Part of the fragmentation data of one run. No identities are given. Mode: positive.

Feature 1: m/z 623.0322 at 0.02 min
```text
125.991 : 53
248.981 : 52
287.944 : 61
289.947 : 81
290.925 : 55
331.954 : 153
351.959 : 83
353.951 : 56
373.969 : 52
393.969 : 213
395.968 : 59
413.977 : 156
415.973 : 139
455.984 : 193
457.978 : 69
475.995 : 258
477.989 : 481
478.986 : 69
540.007 : 1000
541.006 : 118
558.016 : 370
623.032 : 870
```

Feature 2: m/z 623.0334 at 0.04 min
```text
287.943 : 52
289.944 : 90
290.932 : 63
291.938 : 50
309.954 : 57
329.957 : 56
331.952 : 102
351.959 : 75
353.948 : 47
373.964 : 50
393.969 : 223
413.976 : 151
415.970 : 137
455.989 : 182
457.987 : 70
475.992 : 204
477.989 : 373
540.006 : 1000
541.010 : 127
558.021 : 295
559.028 : 44
623.035 : 882
```

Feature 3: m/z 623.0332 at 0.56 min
```text
125.994 : 55
289.938 : 82
291.934 : 48
292.925 : 48
329.961 : 50
331.953 : 93
333.944 : 55
351.962 : 109
353.954 : 68
393.971 : 279
395.963 : 58
413.974 : 178
415.971 : 156
455.988 : 207
457.980 : 61
475.996 : 263
477.991 : 472
478.991 : 59
540.007 : 1000
541.012 : 129
558.016 : 354
623.033 : 856
```

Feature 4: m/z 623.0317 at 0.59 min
```text
269.936 : 72
287.949 : 82
289.945 : 86
309.950 : 55
329.956 : 55
331.956 : 105
351.952 : 75
353.957 : 62
373.965 : 52
393.968 : 236
395.970 : 61
413.980 : 168
415.971 : 132
455.986 : 195
457.984 : 74
475.992 : 261
477.989 : 414
478.977 : 55
540.006 : 1000
541.006 : 121
558.014 : 399
623.032 : 901
```

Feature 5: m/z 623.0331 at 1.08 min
```text
269.934 : 42
287.951 : 45
289.942 : 88
291.939 : 46
309.952 : 48
329.960 : 57
331.952 : 118
351.958 : 107
353.954 : 48
373.967 : 64
393.971 : 185
395.967 : 50
413.978 : 150
415.973 : 167
455.986 : 197
457.985 : 100
475.991 : 258
477.987 : 412
540.008 : 1000
541.010 : 116
558.015 : 340
623.033 : 978
```

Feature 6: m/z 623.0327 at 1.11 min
```text
245.936 : 43
269.938 : 46
289.948 : 76
309.948 : 43
331.955 : 111
333.948 : 42
351.959 : 81
353.953 : 49
373.963 : 40
393.967 : 199
413.973 : 158
415.972 : 110
455.987 : 209
457.985 : 87
475.992 : 196
477.989 : 382
478.981 : 51
540.006 : 1000
541.012 : 115
558.017 : 377
559.028 : 46
623.033 : 828
```

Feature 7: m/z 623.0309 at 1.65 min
```text
274.934 : 53
289.937 : 48
291.934 : 49
329.956 : 47
331.952 : 115
351.960 : 111
353.960 : 62
373.964 : 54
393.968 : 270
395.969 : 64
413.973 : 129
415.966 : 129
416.958 : 48
455.988 : 217
457.978 : 66
475.993 : 221
477.988 : 324
478.985 : 55
540.008 : 1000
541.009 : 129
558.016 : 343
623.032 : 954
```

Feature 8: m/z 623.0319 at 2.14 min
```text
269.930 : 57
289.945 : 71
291.937 : 62
331.953 : 132
333.950 : 58
349.967 : 52
351.962 : 68
391.975 : 53
393.969 : 278
395.967 : 51
413.976 : 159
415.973 : 176
455.986 : 200
457.982 : 73
475.993 : 270
477.988 : 451
478.981 : 59
540.005 : 1000
541.012 : 134
557.954 : 62
558.018 : 317
623.032 : 966
```

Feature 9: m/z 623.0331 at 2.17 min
```text
289.942 : 73
290.926 : 47
331.953 : 103
333.953 : 42
351.960 : 107
353.953 : 46
393.971 : 219
395.965 : 50
413.979 : 130
415.975 : 155
455.987 : 189
457.981 : 62
475.997 : 173
477.991 : 367
478.994 : 62
540.006 : 1000
541.008 : 123
558.014 : 287
623.031 : 924
```

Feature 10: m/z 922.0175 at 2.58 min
```text
301.071 : 1000
302.072 : 180
303.093 : 43
643.993 : 47
922.008 : 290
```

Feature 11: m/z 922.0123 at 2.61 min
```text
301.072 : 1000
302.075 : 205
303.067 : 68
922.001 : 236
```

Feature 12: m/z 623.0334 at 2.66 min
```text
245.937 : 42
269.938 : 45
287.949 : 60
289.943 : 71
290.929 : 47
292.925 : 44
331.955 : 142
351.961 : 97
353.956 : 68
373.963 : 58
393.969 : 256
413.976 : 153
415.971 : 166
455.985 : 176
457.983 : 85
475.992 : 213
477.989 : 382
478.985 : 59
540.006 : 1000
541.008 : 136
558.016 : 368
623.032 : 869
```

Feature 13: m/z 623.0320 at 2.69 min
```text
204.975 : 52
287.945 : 62
289.945 : 70
290.928 : 53
331.955 : 140
349.963 : 46
351.961 : 102
353.958 : 48
371.972 : 50
373.962 : 57
393.971 : 250
411.977 : 49
413.978 : 113
415.971 : 139
455.986 : 184
457.990 : 54
475.993 : 196
477.989 : 363
540.005 : 1000
541.013 : 129
558.014 : 357
623.033 : 769
```

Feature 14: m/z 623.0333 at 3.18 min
```text
245.936 : 61
287.948 : 83
289.944 : 91
291.937 : 52
311.949 : 58
331.951 : 114
333.941 : 53
351.956 : 74
353.954 : 60
393.967 : 248
395.965 : 55
413.977 : 136
415.973 : 127
455.988 : 233
457.971 : 56
475.994 : 260
477.986 : 374
478.962 : 49
540.005 : 1000
541.008 : 122
558.018 : 294
623.033 : 809
```

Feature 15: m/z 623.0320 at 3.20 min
```text
125.993 : 51
287.950 : 49
289.941 : 91
290.922 : 55
329.960 : 49
331.953 : 171
333.950 : 49
351.963 : 87
353.952 : 52
373.961 : 56
393.969 : 308
395.964 : 69
413.976 : 169
415.973 : 144
455.986 : 222
457.978 : 61
475.992 : 257
477.988 : 452
540.006 : 1000
541.007 : 152
558.015 : 354
623.032 : 891
```

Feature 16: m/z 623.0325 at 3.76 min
```text
289.943 : 97
291.940 : 72
331.954 : 100
351.961 : 89
352.945 : 50
353.951 : 47
391.977 : 48
393.971 : 238
413.977 : 165
415.970 : 121
455.983 : 211
457.991 : 58
475.990 : 220
477.915 : 52
477.988 : 428
478.984 : 52
540.005 : 1000
541.002 : 111
558.019 : 292
559.019 : 55
623.032 : 980
```

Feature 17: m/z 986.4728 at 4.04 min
```text
126.029 : 47
208.070 : 57
241.088 : 52
300.053 : 49
307.206 : 45
313.178 : 42
325.103 : 47
330.154 : 44
464.194 : 137
464.283 : 1000
465.277 : 288
466.291 : 44
482.292 : 90
484.289 : 49
629.668 : 43
```

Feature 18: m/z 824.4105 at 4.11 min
```text
126.020 : 44
201.164 : 47
208.068 : 48
215.180 : 41
339.262 : 75
464.182 : 69
464.280 : 1000
465.283 : 260
466.291 : 112
482.300 : 42
```

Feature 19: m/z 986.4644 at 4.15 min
```text
201.160 : 61
314.108 : 44
339.276 : 50
464.172 : 48
464.282 : 1000
465.285 : 403
466.285 : 82
482.266 : 83
482.309 : 85
483.297 : 81
500.312 : 116
533.427 : 50
698.726 : 45
714.413 : 46
787.858 : 42
```

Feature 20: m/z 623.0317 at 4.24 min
```text
125.993 : 56
269.930 : 62
287.948 : 70
289.944 : 63
329.953 : 55
331.955 : 130
351.960 : 96
353.957 : 55
373.964 : 55
393.965 : 194
413.978 : 198
415.975 : 114
455.989 : 146
457.979 : 70
475.991 : 212
477.989 : 402
478.984 : 60
540.007 : 1000
541.007 : 118
558.015 : 341
559.021 : 46
623.031 : 793
```

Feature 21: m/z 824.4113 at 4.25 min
```text
126.024 : 47
201.164 : 69
208.065 : 61
229.199 : 44
339.269 : 122
354.176 : 46
464.279 : 1000
465.284 : 239
466.270 : 99
482.294 : 71
```

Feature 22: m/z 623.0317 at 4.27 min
```text
289.940 : 97
290.927 : 63
291.940 : 54
331.955 : 143
333.938 : 60
351.960 : 56
353.958 : 64
373.964 : 60
391.978 : 60
393.969 : 204
395.969 : 58
413.973 : 165
415.971 : 178
455.989 : 221
457.982 : 68
475.993 : 232
477.988 : 499
478.974 : 58
540.005 : 1000
541.007 : 140
558.015 : 366
623.032 : 998
```

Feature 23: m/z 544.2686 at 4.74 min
```text
163.148 : 37
316.072 : 33
449.167 : 28
526.257 : 35
527.250 : 52
542.246 : 35
544.269 : 1000
```

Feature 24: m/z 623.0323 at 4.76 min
```text
125.991 : 53
204.975 : 53
269.935 : 57
289.939 : 84
290.928 : 63
309.950 : 51
331.954 : 138
351.957 : 110
393.967 : 243
413.975 : 152
415.974 : 189
455.984 : 215
457.988 : 67
475.990 : 255
477.989 : 427
478.992 : 73
539.909 : 68
540.006 : 1000
541.008 : 106
558.017 : 363
559.022 : 54
623.033 : 886
```

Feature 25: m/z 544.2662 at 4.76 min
```text
136.108 : 31
369.662 : 33
526.261 : 31
527.250 : 84
544.271 : 1000
```

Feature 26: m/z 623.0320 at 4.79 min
```text
125.993 : 46
269.937 : 66
289.940 : 91
290.926 : 52
329.954 : 55
331.953 : 147
351.958 : 136
352.938 : 47
393.972 : 240
413.977 : 167
415.971 : 149
455.986 : 192
457.983 : 90
475.994 : 265
477.988 : 402
478.983 : 63
540.007 : 1000
540.999 : 96
557.940 : 58
558.017 : 308
559.018 : 52
623.032 : 821
```

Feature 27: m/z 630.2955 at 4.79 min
```text
145.091 : 51
167.055 : 73
355.059 : 73
365.263 : 46
369.439 : 54
488.017 : 47
520.225 : 47
538.248 : 1000
539.250 : 245
540.234 : 109
556.259 : 248
557.262 : 121
563.248 : 54
580.272 : 50
```

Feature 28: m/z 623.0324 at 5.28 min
```text
204.977 : 57
287.948 : 54
289.942 : 81
291.935 : 60
292.923 : 59
309.952 : 53
329.951 : 55
331.953 : 128
351.958 : 79
353.959 : 53
373.968 : 61
393.970 : 242
413.975 : 163
415.974 : 182
455.985 : 214
457.975 : 62
475.990 : 197
477.990 : 424
540.007 : 1000
541.013 : 116
558.018 : 357
623.034 : 849
```

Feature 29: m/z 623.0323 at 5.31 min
```text
204.978 : 51
289.940 : 112
329.962 : 51
331.957 : 144
333.949 : 67
351.957 : 94
373.963 : 54
391.973 : 62
393.970 : 227
413.979 : 189
415.970 : 162
455.986 : 195
456.995 : 49
457.991 : 102
475.995 : 239
477.987 : 411
478.961 : 53
478.991 : 59
540.006 : 1000
541.010 : 109
558.017 : 384
623.031 : 891
```

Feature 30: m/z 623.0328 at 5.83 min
```text
269.942 : 58
287.943 : 77
289.941 : 89
290.928 : 49
291.944 : 55
331.954 : 125
351.961 : 78
354.941 : 49
373.961 : 57
393.973 : 257
395.974 : 81
413.976 : 129
415.974 : 177
455.991 : 220
457.984 : 102
475.993 : 264
477.988 : 395
478.989 : 56
540.006 : 952
541.009 : 113
558.015 : 329
623.031 : 1000
```

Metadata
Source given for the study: animalia
Instrument: maXis
Preparation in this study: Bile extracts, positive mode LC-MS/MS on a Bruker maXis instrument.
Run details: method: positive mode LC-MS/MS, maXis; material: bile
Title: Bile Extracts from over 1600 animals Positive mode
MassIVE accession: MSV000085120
